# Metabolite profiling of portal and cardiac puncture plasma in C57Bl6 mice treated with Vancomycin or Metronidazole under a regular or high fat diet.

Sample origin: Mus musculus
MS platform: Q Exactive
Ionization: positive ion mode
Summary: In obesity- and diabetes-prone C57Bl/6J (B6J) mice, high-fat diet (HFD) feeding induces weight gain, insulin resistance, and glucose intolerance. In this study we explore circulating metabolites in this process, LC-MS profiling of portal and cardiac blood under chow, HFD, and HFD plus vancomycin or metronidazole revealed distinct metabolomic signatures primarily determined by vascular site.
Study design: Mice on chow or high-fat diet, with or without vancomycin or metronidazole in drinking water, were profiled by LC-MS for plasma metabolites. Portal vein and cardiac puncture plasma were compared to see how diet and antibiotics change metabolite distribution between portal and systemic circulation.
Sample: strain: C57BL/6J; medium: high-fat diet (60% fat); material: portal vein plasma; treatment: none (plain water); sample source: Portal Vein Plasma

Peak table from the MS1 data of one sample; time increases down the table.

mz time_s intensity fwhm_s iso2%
226.043 418 1.3e6 3 -
198.184 418 4.2e5 38 -
613.334 418 2.8e5 2 -
396.184 418 2.1e5 2 -
119.048 418 2.1e5 2 -
123.043 419 4.1e5 3 -
100.075 419 2.7e5 25 -
209.104 419 2.6e5 6 -
294.030 419 2.0e5 2 -
150.127 419 1.7e6 4 -
194.127 419 7.5e5 4 -
697.355 419 4.6e5 4 -
147.043 419 2.4e5 3 -
761.580 419 2.1e5 11 -
234.156 419 1.6e6 5 -
608.381 419 5.6e5 4 -
261.129 419 2.2e5 6 -
640.032 419 2.0e5 2 -
160.006 419 2.0e5 4 -
140.999 419 3.2e5 1 -
346.704 419 2.3e5 4 -
355.217 420 5.2e5 4 -
692.400 420 8.4e5 4 -
229.201 420 2.1e5 3 -
239.147 420 2.7e5 21 -
391.281 420 2.3e5 24 -
90.976 421 5.0e5 12 -
185.164 421 9.6e5 3 -
132.101 421 6.5e5 1 -
100.111 421 2.2e5 10 -
203.222 421 7.2e5 11 -
143.153 421 2.5e5 23 -
101.070 422 8.2e5 2 -
173.077 422 4.5e5 5 -
145.169 422 2.2e5 6 -
217.103 422 4.0e5 5 -
102.127 422 8.3e5 9 -
86.096 422 6.3e5 1 -
226.950 422 4.9e5 6 -
173.200 422 2.1e5 22 -
158.963 422 2.0e5 5 -
101.070 422 8.3e5 2 -
83.060 422 2.9e5 8 -
195.122 423 6.0e5 34 -
160.107 423 1.7e6 3 -
116.081 423 1.4e6 2 -
102.127 423 7.4e5 2 -
214.140 423 3.1e5 2 -
90.091 423 3.5e5 4 -
144.981 423 2.4e5 5 -
192.158 424 2.8e6 3 -
780.544 424 2.0e5 3 -
204.038 424 2.0e5 6 -
130.086 424 4.4e5 4 -
244.051 425 2.5e5 5 -
102.127 425 6.7e5 3 -
329.140 425 5.4e5 3 -
87.099 426 1.0e6 3 -
237.085 426 4.0e5 4 -
133.098 426 4.4e5 3 -
482.216 426 2.9e5 2 -
118.097 426 7.4e5 4 -
312.038 426 3.3e5 2 -
177.068 426 2.6e5 4 -
397.127 426 2.4e5 4 -
173.127 426 2.4e5 3 -
133.031 428 8.5e5 1 -
102.127 428 6.9e5 2 -
799.661 428 8.7e5 6 -
783.630 428 8.5e5 5 -
204.044 429 3.3e5 2 -
133.031 429 2.7e6 1 -
75.099 429 6.9e5 6 -
189.086 429 5.4e5 4 -
652.406 429 4.0e5 4 8
288.201 429 2.6e5 4 -
102.127 430 6.6e5 1 -
170.024 430 3.0e5 6 -
771.630 430 2.9e5 4 -
368.717 430 2.6e5 4 -
736.426 430 6.6e5 4 12
130.086 430 6.2e5 4 -
405.116 430 2.6e5 5 -
211.068 430 2.3e5 5 -
130.049 430 2.1e5 6 -
104.052 430 1.5e6 2 5
377.230 430 1.0e6 4 -
194.021 431 1.6e6 4 -
757.614 431 1.0e6 5 -
166.052 431 8.2e5 6 -
102.127 431 7.5e5 4 -
773.645 431 6.0e5 6 15
81.017 431 4.7e5 5 -
104.052 431 1.5e6 1 -
133.104 431 1.4e6 4 -
344.226 431 4.7e5 4 -
781.612 432 2.8e5 6 -
302.194 432 2.6e5 4 -
148.042 432 2.4e6 6 5
273.088 432 1.6e6 4 5
104.052 432 9.8e5 2 -
188.034 432 2.3e5 5 -
759.630 433 1.7e6 5 13
745.615 433 2.3e5 5 -
204.040 433 2.3e5 5 -
145.096 433 5.6e5 4 -
244.051 433 2.2e5 4 -
192.158 434 5.2e5 4 -
727.562 434 3.9e5 9 -
133.098 434 2.8e5 3 -
731.599 434 2.6e6 4 12
729.584 434 1.5e6 4 -
329.140 434 5.5e5 3 -
312.038 434 3.3e5 4 -
751.565 434 2.5e5 4 -
397.127 434 2.4e5 3 -
482.216 434 2.3e5 3 -
364.103 435 7.2e5 5 -
753.580 435 4.6e5 4 -
81.017 435 4.6e5 3 -
177.105 435 4.0e5 3 -
123.091 435 7.4e5 2 -
102.127 435 7.2e5 4 -
717.584 435 3.5e5 4 11
78.171 436 3.7e5 1 -
133.104 436 1.7e6 2 -
78.284 437 3.1e5 4 -
78.283 437 2.1e5 2 -
171.148 437 2.2e6 2 -
78.173 437 8.9e5 4 -
443.294 437 8.1e5 4 4
114.091 437 4.8e5 8 -
78.172 438 6.2e5 5 -
81.017 438 4.4e5 6 -
726.052 438 3.0e5 4 -
343.283 438 1.9e5 4 -
184.072 438 6.3e5 5 -
130.108 438 4.0e5 6 -
236.163 439 2.0e5 3 -
203.222 439 4.5e5 15 -
116.106 439 2.3e6 2 -
689.553 439 1.8e6 4 10
132.137 439 3.5e5 4 -
780.451 439 2.7e5 4 -
357.233 439 2.6e5 3 -
399.243 440 1.2e6 3 -
90.976 440 1.2e6 2 -
793.536 440 4.9e5 7 -
390.730 440 2.3e5 3 -
85.075 440 6.7e5 2 -
675.537 440 6.2e5 3 10
303.098 440 4.6e5 3 3
85.075 441 6.5e5 2 -
401.721 441 3.2e5 2 -
102.127 441 1.0e6 3 -
723.534 441 7.3e5 6 -
711.534 441 1.0e6 2 9
185.164 442 4.0e5 3 -
122.080 442 7.1e5 3 -
102.127 442 1.4e6 3 -
697.519 442 9.9e5 2 -
232.114 442 5.2e5 3 -
765.505 442 2.4e5 2 -
779.521 442 2.0e5 3 -
403.051 443 5.6e5 3 36
261.129 443 3.0e5 5 -
366.119 443 2.7e5 3 -
237.073 443 2.0e5 5 -
226.961 443 1.3e6 3 -
703.358 443 5.9e5 3 -
270.976 443 2.4e5 6 -
157.083 443 2.2e5 3 -
743.560 443 1.9e5 2 -
568.889 443 6.6e5 6 -
296.941 443 4.1e5 6 -
105.042 444 6.6e5 6 -
226.931 444 5.9e5 6 -
101.003 444 5.5e5 6 -
158.970 444 5.4e5 2 -
636.875 444 5.3e5 6 -
185.114 444 4.3e5 8 -
500.902 444 7.5e5 6 -
362.900 444 3.5e5 7 -
362.904 444 3.1e5 5 -
737.853 444 3.1e5 2 -
70.539 444 2.2e5 6 -
669.866 444 2.0e5 4 -
236.070 444 1.6e6 7 -
226.928 444 2.8e5 6 -
216.921 444 1.9e5 2 -
226.935 444 8.2e5 6 -
202.179 444 6.4e5 3 -
92.980 444 6.0e5 7 -
363.927 445 2.6e6 7 -
668.864 445 1.6e6 6 -
703.860 445 1.3e6 6 -
432.915 445 1.1e6 7 -
160.967 445 7.6e5 6 -
85.648 445 2.5e5 6 -
771.345 445 5.8e5 6 -
630.442 445 3.1e5 7 -
199.989 445 2.8e5 7 -
431.914 446 2.9e6 6 -
635.874 446 1.4e6 6 -
737.352 446 5.9e5 5 -
635.371 446 2.4e5 3 -
499.901 446 1.9e6 6 -
259.073 446 4.4e5 3 -
303.036 446 2.7e5 3 -
736.851 446 2.2e6 6 -
203.222 446 5.3e5 4 -
669.366 446 3.8e5 5 -
277.096 446 2.7e5 2 -
132.002 447 2.0e6 7 -
600.878 447 4.6e5 5 -
704.861 447 4.5e5 6 -
70.540 447 3.6e5 6 -
74.096 447 1.9e6 1 -
135.002 447 5.6e5 7 -
78.094 447 3.4e5 6 -
146.092 447 3.0e5 2 -
78.092 447 1.9e5 6 -
343.067 448 1.3e6 2 -
321.085 448 1.5e6 2 -
411.054 448 6.2e5 3 -
479.042 448 3.0e5 2 -
173.077 449 8.7e5 4 -
104.106 449 1.6e6 2 -
145.108 449 1.8e6 3 -
72.080 449 9.2e5 1 -
217.103 449 6.3e5 11 -
118.122 449 3.0e5 3 -
291.019 449 2.4e5 2 -
126.136 450 7.4e5 1 -
247.056 450 3.4e5 3 -
423.734 450 2.5e5 3 -
269.038 450 2.3e5 3 -
222.078 450 2.0e5 2 -
104.106 450 1.8e6 1 -
242.924 450 2.5e5 6 -
569.971 451 3.1e5 3 -
637.957 451 2.2e5 2 -
366.009 451 1.0e6 3 -
433.997 451 9.6e5 3 -
501.984 451 6.7e5 3 -
175.070 451 2.4e5 5 -
421.256 451 7.8e5 4 -
437.083 451 4.8e5 3 -
505.070 451 3.7e5 3 -
379.246 451 3.2e5 3 -
230.036 451 2.7e6 3 -
261.142 451 5.7e5 3 -
222.147 451 3.4e5 3 -
573.057 451 2.9e5 2 -
283.124 451 2.0e5 3 -
580.429 452 7.0e5 3 9
602.411 452 3.8e5 3 -
508.156 452 2.5e5 3 -
140.999 452 2.3e5 6 -
187.021 452 2.2e5 16 -
369.095 452 2.1e6 3 1
178.992 452 3.5e5 9 -
203.076 452 2.9e5 3 -
159.112 452 2.2e5 3 -
576.142 452 2.1e5 3 -
644.129 452 2.0e5 2 -
301.109 452 2.1e6 3 -
440.169 452 6.2e5 3 -
141.065 452 2.3e5 3 -
786.593 452 2.6e5 7 -
309.159 453 7.2e5 3 -
572.366 453 5.9e5 3 -
178.023 453 2.7e5 4 -
132.101 453 8.7e5 2 -
306.073 453 7.2e5 5 -
377.146 453 6.0e5 3 -
125.129 453 5.4e5 3 -
238.086 453 5.2e5 3 -
592.331 453 4.0e5 5 -
448.219 453 3.1e5 3 -
758.562 453 2.9e5 8 -
550.384 453 5.3e5 3 -
729.376 453 2.0e5 3 -
130.086 453 4.0e5 5 -
118.122 454 2.4e6 1 -
578.414 454 3.0e5 4 -
658.304 454 5.1e5 3 -
151.096 454 2.7e5 10 -
195.122 454 4.3e5 11 -
541.230 454 1.9e5 2 -
570.350 455 8.6e5 9 -
132.101 455 9.6e5 2 -
238.965 455 2.7e5 3 -
402.169 455 1.9e6 4 1
216.983 455 7.4e5 4 -
470.157 455 4.7e5 3 -
148.096 455 3.4e5 6 -
642.339 455 2.6e5 4 -
606.291 455 2.5e5 3 -
173.020 455 1.7e6 5 -
195.002 455 9.1e5 4 -
232.916 455 5.9e5 5 -
571.355 455 2.8e5 9 -
89.550 456 2.8e5 4 -
80.024 456 2.2e5 11 -
614.335 456 2.8e5 4 -
164.929 456 2.5e6 3 -
548.369 456 9.0e5 4 -
260.184 456 5.3e5 3 -
737.385 456 3.6e5 3 -
140.999 456 2.6e5 7 -
574.380 456 5.4e5 4 -
634.304 456 4.0e5 5 -
98.984 456 3.2e5 5 -
552.399 457 2.6e6 4 5
132.101 457 1.2e6 5 -
262.905 457 4.7e5 4 -
124.937 457 3.0e5 4 -
88.112 457 2.4e5 3 -
184.072 458 5.1e5 5 -
401.259 458 2.4e5 3 -
144.065 459 2.4e5 3 -
206.039 459 2.1e5 2 -
560.364 459 2.1e5 2 -
572.366 459 4.4e5 3 -
396.161 459 4.3e5 2 -
612.319 459 2.3e5 2 -
106.086 459 2.2e5 3 -
139.122 459 2.0e5 5 -
550.384 459 1.9e6 3 -
538.384 459 1.5e6 3 5
248.889 459 2.7e5 2 -
584.288 459 2.5e5 2 -
180.903 459 9.6e5 2 -
242.924 459 7.9e5 2 -
510.352 459 2.7e5 3 -
650.278 459 2.5e5 2 -
174.895 460 1.5e6 1 -
158.921 460 1.2e6 2 -
443.269 460 5.6e5 2 -
100.111 460 2.7e5 10 -
628.294 460 2.5e5 2 -
342.109 460 2.5e5 3 -
480.342 460 2.0e5 3 -
118.085 460 1.8e6 6 -
196.877 460 1.4e6 2 -
264.863 460 2.6e5 2 -
106.950 460 6.9e5 8 -
588.338 460 4.4e5 3 -
189.051 460 2.8e5 4 -
174.895 461 2.3e6 4 -
258.897 461 1.7e6 2 12
342.858 461 4.5e5 3 -
576.338 461 4.1e5 3 -
280.837 461 4.0e5 3 -
510.780 461 3.5e5 4 -
453.734 461 2.6e5 3 -
212.850 461 2.7e6 4 -
190.911 461 2.7e6 5 -
214.849 461 6.2e5 3 -
426.819 461 4.5e5 4 -
233.077 461 3.8e5 3 -
364.798 461 2.9e5 3 -
277.103 461 2.0e5 5 -
176.893 461 3.4e5 4 -
296.811 461 5.4e5 3 -
86.096 461 5.2e5 4 -
464.199 461 3.0e5 2 -
358.832 462 1.5e6 4 -
252.044 462 7.7e5 5 -
570.342 462 4.3e5 3 -
192.909 462 4.3e5 5 -
380.771 462 4.1e5 3 -
610.713 462 5.7e5 3 -
528.753 462 4.1e5 3 -
628.686 462 3.7e5 3 -
694.673 462 3.1e5 3 -
612.711 462 3.0e5 3 -
458.767 462 2.9e6 3 37
542.728 462 2.3e6 3 57
374.806 462 1.9e6 3 -
442.793 462 1.3e6 3 40
526.754 462 1.3e6 3 -
105.110 462 1.2e6 6 -
294.841 462 7.2e5 3 -
376.804 462 6.9e5 3 -
626.688 462 6.7e5 2 -
360.830 462 4.9e5 3 -
690.250 462 4.3e5 3 27
79.989 462 3.8e5 4 -
126.920 462 3.5e5 4 -
712.646 462 3.0e5 2 -
794.607 462 2.4e5 2 -
798.229 462 2.0e5 3 -
710.647 462 3.6e5 2 -
546.724 462 2.7e5 2 -
696.672 462 2.3e5 3 -
120.065 463 1.6e6 1 -
586.324 463 3.7e5 4 -
210.881 463 3.3e5 3 -
